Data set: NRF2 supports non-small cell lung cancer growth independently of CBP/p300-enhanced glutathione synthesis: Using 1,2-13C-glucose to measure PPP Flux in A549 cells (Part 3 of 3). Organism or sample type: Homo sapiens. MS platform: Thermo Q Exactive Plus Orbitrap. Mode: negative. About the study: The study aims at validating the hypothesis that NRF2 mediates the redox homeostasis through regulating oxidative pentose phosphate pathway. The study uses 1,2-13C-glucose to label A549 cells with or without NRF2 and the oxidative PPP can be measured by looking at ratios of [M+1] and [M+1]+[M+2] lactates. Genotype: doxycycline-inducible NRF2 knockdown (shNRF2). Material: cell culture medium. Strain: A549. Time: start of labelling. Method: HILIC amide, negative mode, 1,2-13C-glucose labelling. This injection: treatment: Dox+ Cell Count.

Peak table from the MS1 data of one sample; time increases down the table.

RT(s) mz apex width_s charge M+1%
280 184.380 4.7e5 4 3 34
280 565.605 4.3e5 7 - -
280 277.074 3.6e5 5 2 44
280 99.924 2.8e5 38 - -
280 209.040 2.5e5 6 - -
280 368.058 1.9e5 5 - -
280 116.923 1.6e5 4 - -
280 384.032 1.4e5 3 - -
280 321.566 1.3e5 4 - -
280 371.727 1.1e5 3 - -
280 376.547 1.0e6 5 - -
280 237.030 9.2e5 7 - -
280 132.922 7.9e5 38 - -
280 95.951 7.5e5 58 - -
280 273.883 6.8e5 31 - -
280 123.901 6.8e5 49 - -
280 384.061 5.8e5 5 3 64
280 125.042 5.7e5 3 - -
280 134.894 4.5e5 61 - -
280 311.020 4.2e5 11 - -
280 213.707 4.0e5 5 3 36
280 116.933 3.6e5 4 - -
280 199.043 3.0e5 3 3 44
280 244.692 2.8e5 4 - -
280 125.899 2.3e5 5 - -
280 210.900 2.3e5 8 - -
280 255.080 2.1e5 4 - -
280 287.794 1.7e5 3 - -
280 269.026 1.5e5 4 - -
280 248.987 1.5e5 12 - -
280 165.050 1.5e5 5 - -
280 143.020 1.3e5 4 - -
280 245.036 1.3e5 3 - -
280 364.549 1.3e5 2 - -
280 428.838 1.2e5 5 - -
280 282.550 1.1e5 5 - -
280 364.831 9.6e4 3 - -
280 415.017 8.8e4 1 - -
280 162.893 8.1e4 7 - -
280 732.119 8.0e4 3 - -
280 370.061 7.9e4 2 - -
280 106.040 1.0e6 2 - -
280 282.299 2.0e5 4 - -
281 60.001 1.3e5 2 - -
281 126.055 8.1e4 17 - -
281 566.107 3.2e5 5 - -
281 116.887 1.2e5 2 - -
281 295.353 8.6e4 4 - -
281 116.968 1.6e5 4 - -
281 249.100 8.7e4 5 - -
281 60.031 1.6e5 2 - -
281 311.296 1.0e5 8 - -
281 155.007 9.2e4 3 - -
281 155.063 8.9e4 5 - -
282 161.045 8.0e4 32 - -
282 106.040 1.4e6 1 - -
282 125.042 4.0e5 1 - -
282 109.040 3.5e5 1 - -
282 116.923 1.6e5 4 - -
282 132.056 1.4e5 1 - -
282 92.024 9.3e4 16 - -
282 105.045 8.6e4 4 - -
283 116.886 1.8e5 2 - -
283 376.390 1.5e5 1 - -
283 566.608 1.3e5 7 - -
283 368.560 1.3e5 3 - -
283 248.846 1.0e5 3 - -
283 576.596 9.4e4 6 - -
283 194.817 8.6e4 6 - -
284 125.899 1.7e5 7 - -
284 276.941 1.2e5 15 - -
284 370.730 9.4e4 5 - -
284 237.952 2.6e5 22 - -
284 249.100 8.6e4 3 - -
284 141.070 7.9e4 3 - -
284 116.968 1.7e5 2 - -
284 372.560 1.4e5 7 - -
284 505.088 1.2e5 4 - -
284 373.051 1.0e5 10 - -
284 121.040 9.6e4 12 - -
284 510.767 8.6e4 2 - -
285 116.923 1.4e5 3 - -
285 382.825 8.2e4 4 - -
285 505.422 9.4e4 12 - -
285 382.574 8.2e4 6 - -
285 184.937 1.8e5 63 - -
286 378.814 1.1e5 14 - -
287 254.959 2.1e5 52 - -
287 378.399 1.5e5 5 - -
287 137.026 9.2e4 12 - -
287 116.923 1.5e5 3 - -
287 363.068 1.3e5 2 - -
287 378.386 9.9e4 8 - -
287 106.040 6.4e5 2 - -
287 370.869 1.7e5 10 - -
287 176.842 1.1e5 6 - -
287 155.063 1.1e5 5 - -
288 288.040 9.4e5 8 - -
288 116.968 2.0e5 3 - -
288 347.735 1.9e5 3 3 77
288 385.392 1.8e5 3 - -
288 249.099 9.9e4 5 - -
288 289.082 9.6e4 7 - -
288 185.045 9.0e4 3 - -
288 194.993 8.6e4 4 - -
288 292.284 8.6e4 6 - -
288 384.724 9.9e5 9 - -
288 378.065 5.3e5 7 - -
288 391.717 3.1e5 6 3 62
288 577.088 1.4e5 6 - -
288 288.793 8.4e4 2 - -
288 379.065 2.9e5 3 3 52
288 271.798 2.1e5 2 - -
288 217.011 1.9e5 10 - -
288 293.536 1.7e5 6 - -
288 203.022 9.7e4 13 - -
288 178.842 9.6e4 13 - -
288 272.049 8.8e4 3 - -
289 94.979 1.2e6 14 - -
289 282.796 1.0e6 8 - -
289 362.399 4.3e5 12 3 72
289 274.881 3.3e5 4 - -
289 169.877 2.3e5 20 - -
289 389.713 2.0e5 3 3 85
289 173.003 1.8e5 10 - -
289 382.066 1.8e5 6 - -
289 283.788 1.7e5 6 - -
289 116.923 1.6e5 8 - -
289 248.986 1.3e5 10 - -
289 566.096 1.1e6 7 1 31
289 288.291 6.7e5 8 - -
289 350.861 5.5e5 39 - -
289 385.058 4.7e5 7 - -
289 283.538 4.0e5 1 - -
289 288.542 3.4e5 4 - -
289 116.886 1.9e5 4 - -
289 125.899 1.9e5 4 - -
289 61.019 1.8e5 2 - -
289 292.034 1.5e5 6 - -
289 303.746 1.3e5 2 - -
289 283.297 1.2e5 2 - -
289 130.956 1.2e5 13 - -
289 260.550 1.1e5 3 - -
289 567.601 1.0e5 4 - -
289 279.000 8.6e4 2 - -
289 132.867 8.2e4 13 - -
289 333.072 1.0e5 6 - -
289 352.928 8.6e4 24 - -
290 566.598 5.9e5 10 - -
290 369.726 9.5e4 2 - -
290 248.846 9.2e4 4 - -
290 300.010 8.1e4 14 - -
290 271.547 1.9e5 2 - -
290 198.983 1.3e5 12 - -
290 577.589 1.4e5 7 - -
291 510.763 1.4e5 8 - -
291 194.817 7.9e4 5 - -
291 456.995 1.3e5 14 - -
291 83.024 1.2e6 1 - -
291 68.013 3.7e5 1 - -
291 109.040 3.6e5 1 - -
291 92.024 1.8e5 2 - -
291 136.050 1.5e5 2 - -
291 107.035 1.5e5 2 - -
291 125.899 1.4e5 3 - -
291 122.035 1.2e5 7 - -
291 105.045 9.9e4 3 - -
291 130.040 9.0e4 8 - -
291 567.601 8.8e4 5 - -
291 121.040 8.6e4 4 - -
291 132.056 8.1e4 6 - -
292 155.063 9.3e4 4 - -
292 185.081 8.2e4 12 - -
293 249.100 8.0e4 2 - -
293 76.969 1.3e5 17 - -
293 62.984 9.1e4 9 - -
293 136.990 5.2e5 35 - -
293 382.820 1.9e5 3 - -
293 293.787 9.8e4 10 - -
293 125.899 2.1e5 2 - -
294 116.886 1.7e5 2 - -
294 105.045 9.5e4 4 - -
294 121.040 8.1e4 2 - -
294 154.946 1.2e6 30 - -
294 125.899 1.6e5 3 - -
294 116.969 1.3e5 2 - -
294 388.316 1.2e5 3 - -
294 116.924 1.1e5 6 - -
294 211.170 8.0e4 47 - -
295 116.933 3.6e5 3 - -
295 116.968 1.6e5 4 - -
295 125.034 8.1e4 7 - -
296 116.930 3.3e5 1 - -
296 116.933 3.6e5 3 - -
296 372.319 1.1e5 3 - -
296 295.920 8.0e4 28 - -
296 112.954 6.4e5 50 - -
296 142.016 5.5e5 9 - -
296 118.932 2.3e5 32 - -
296 125.899 1.7e5 11 - -
296 234.921 1.4e5 12 - -
296 248.986 1.2e5 1 - -
296 312.899 9.0e4 9 - -
297 334.939 1.1e5 12 - -
297 155.063 9.5e4 5 - -
297 249.099 8.5e4 5 - -
298 115.039 5.6e5 90 - -
298 382.820 1.6e5 4 - -
298 116.923 1.5e5 6 - -
298 303.013 1.1e5 5 - -
298 248.846 8.8e4 4 - -
298 114.933 1.2e6 4 - -
298 61.971 1.9e5 5 - -
298 116.886 1.8e5 2 - -
298 270.889 1.6e5 39 - -
298 368.871 1.4e5 21 - -
298 248.987 1.1e5 8 - -
298 372.320 9.7e4 1 - -
298 383.818 9.0e4 5 - -
299 106.040 8.0e5 2 - -
300 62.003 1.9e5 3 - -
300 61.985 1.6e5 5 - -
300 217.011 1.5e5 4 - -
300 155.063 9.2e4 3 - -
300 186.933 8.2e4 38 - -
302 61.019 1.4e5 5 - -
303 60.019 2.1e5 3 - -
303 391.908 1.8e5 10 - -
303 60.031 1.6e5 5 - -
303 306.452 1.5e5 1 - -
303 420.903 1.2e5 11 - -
303 250.695 1.0e5 1 - -
303 194.993 8.3e4 4 - -
303 136.990 4.6e5 15 - -
303 383.568 2.3e5 2 - -
303 288.909 1.5e5 33 - -
303 175.000 9.8e4 13 - -
303 155.063 9.5e4 5 - -
303 249.100 9.0e4 5 - -
303 244.357 8.6e4 5 - -
303 279.000 8.0e4 5 - -
303 60.001 1.5e5 2 - -
304 116.888 1.1e5 3 - -
304 60.019 2.3e5 3 - -
304 278.042 8.4e4 3 - -
304 511.759 1.5e5 2 - -
304 154.996 7.9e4 11 - -
305 518.752 8.5e4 3 - -
306 382.821 1.1e5 5 - -
306 271.798 9.5e4 3 - -
306 60.001 1.6e5 3 - -
306 376.547 9.7e4 3 - -
307 94.979 1.2e6 9 - -
307 388.813 1.9e5 6 - -
307 310.648 1.5e5 2 - -
307 154.938 9.9e4 3 - -
307 313.931 9.3e5 59 - -
307 383.317 4.9e5 4 - -
307 310.902 4.5e5 62 - -
307 286.912 3.8e5 59 - -
307 292.892 2.9e5 68 - -
307 125.899 2.0e5 4 - -
307 209.934 1.5e5 26 - -
307 219.007 1.5e5 10 - -
307 389.063 1.1e5 7 - -
307 295.920 1.1e5 7 - -
307 248.847 9.2e4 3 - -
307 62.984 8.1e4 31 - -
307 210.931 5.9e5 66 - -
307 511.090 2.8e5 7 3 108
307 273.891 1.4e5 71 - -
307 248.987 1.1e5 6 - -
307 342.925 9.6e4 5 - -
307 365.064 8.5e4 3 - -
307 324.914 8.0e4 3 - -
307 106.040 1.2e6 4 - -
307 199.097 8.0e4 9 - -
308 311.169 1.5e5 36 - -
308 217.011 1.4e5 2 - -
308 311.902 1.0e5 14 - -
308 383.066 5.1e5 9 - -
308 371.393 1.2e5 3 - -
308 249.100 9.9e4 3 - -
308 155.063 9.6e4 3 - -
308 379.065 9.4e4 6 - -
308 347.736 8.5e4 5 - -
308 102.018 8.4e4 7 - -
308 388.562 3.0e5 2 - -
308 125.899 2.1e5 2 - -
308 394.057 1.3e5 2 - -
308 288.542 1.3e5 2 - -
308 394.308 7.9e4 4 - -
309 306.252 1.1e5 7 - -
309 120.021 3.0e5 6 - -
309 125.899 1.6e5 2 - -
309 116.923 1.6e5 10 - -
309 116.886 1.5e5 3 - -
309 352.928 1.1e5 16 - -
309 248.963 8.6e4 3 - -
310 250.695 7.9e4 7 - -
311 155.063 8.3e4 5 - -
311 288.542 8.1e4 6 - -
312 116.933 3.6e5 1 - -
312 134.035 1.2e5 2 - -
312 120.056 8.6e4 3 - -
312 113.034 8.2e4 8 - -
313 136.051 1.6e5 2 - -
313 124.050 1.2e5 3 - -
313 132.056 1.1e5 4 - -
313 107.024 1.0e5 3 - -
313 107.043 8.8e4 5 - -
313 116.933 3.1e5 1 - -
313 310.848 9.0e4 10 - -
314 116.930 3.3e5 1 - -
314 136.947 8.5e4 51 - -
314 248.846 8.0e4 5 - -
315 94.979 1.3e6 20 - -
315 116.933 3.3e5 1 - -
315 125.899 1.9e5 4 - -
315 306.452 1.1e5 2 - -
315 248.986 9.6e4 17 - -
315 389.063 1.1e5 4 - -
315 148.051 9.9e4 4 - -
315 125.899 1.8e5 2 - -
316 116.968 1.3e5 3 - -
316 120.021 1.9e5 7 - -
316 116.933 3.2e5 1 - -
317 382.820 9.6e4 2 - -
317 116.924 8.9e4 4 - -
317 217.011 1.3e5 3 - -
317 379.065 8.6e4 4 - -
318 107.024 1.1e5 1 - -
318 139.050 8.5e4 7 - -
318 371.059 8.1e4 10 - -
318 155.063 9.2e4 6 - -
320 60.001 1.5e5 2 - -
320 125.899 1.3e5 2 - -
320 120.056 8.1e4 7 - -
320 106.040 1.1e6 1 1 6
320 218.963 8.5e4 28 - -
321 65.013 1.1e6 2 - -
321 60.019 2.2e5 3 - -
321 388.562 2.2e5 2 - -
321 125.899 2.0e5 3 - -
321 139.937 1.2e5 32 - -
321 155.063 8.7e4 3 - -
321 62.003 2.0e5 3 - -
321 116.968 1.3e5 3 - -
321 116.923 1.1e5 6 - -
322 99.924 2.0e5 13 - -
322 125.899 1.5e5 3 - -
323 383.818 1.3e5 3 - -
323 336.899 1.2e5 6 - -
323 163.062 8.8e4 3 - -
323 109.039 4.0e5 2 - -
323 107.035 1.6e5 2 - -
323 120.021 1.5e5 2 - -
323 132.056 1.4e5 1 - -
323 122.035 1.3e5 2 - -
323 130.040 9.7e4 2 - -
323 148.051 9.6e4 5 - -
325 76.969 1.4e5 27 - -
325 154.946 1.4e6 67 - -
325 114.935 8.4e5 8 - -
325 337.906 3.9e5 92 - -
325 355.978 1.7e5 20 - -
325 315.928 1.4e5 10 - -
325 217.011 1.3e5 9 - -
325 290.894 1.1e5 3 - -
325 252.978 1.0e5 10 - -
325 233.924 1.9e5 51 - -
325 306.251 9.3e4 3 - -
325 237.030 8.3e4 2 - -
326 125.899 1.8e5 2 - -
326 137.026 9.3e4 19 - -
326 241.181 8.3e4 5 - -
326 316.982 1.3e5 41 - -
327 116.933 3.3e5 2 - -
327 116.968 1.4e5 3 - -
328 124.051 1.5e5 2 - -
328 122.035 1.5e5 1 - -
328 132.056 1.2e5 1 - -
328 107.035 1.1e5 1 - -
328 239.201 9.4e4 8 - -
328 68.013 4.3e5 1 - -
328 92.024 1.3e5 1 - -
328 94.979 1.3e6 14 - -
328 123.901 6.4e5 22 - -
328 250.981 2.8e5 53 - -
328 383.818 7.9e4 2 - -
329 125.899 2.0e5 3 - -
329 325.184 1.2e5 29 - -
329 172.965 8.7e4 8 - -
329 211.931 8.0e4 6 - -
329 278.000 7.6e5 48 - -
329 136.990 4.5e5 24 - -
329 224.877 1.9e5 22 - -
329 248.986 1.1e5 4 - -
329 226.874 8.1e4 2 - -
330 106.040 1.2e6 4 - -
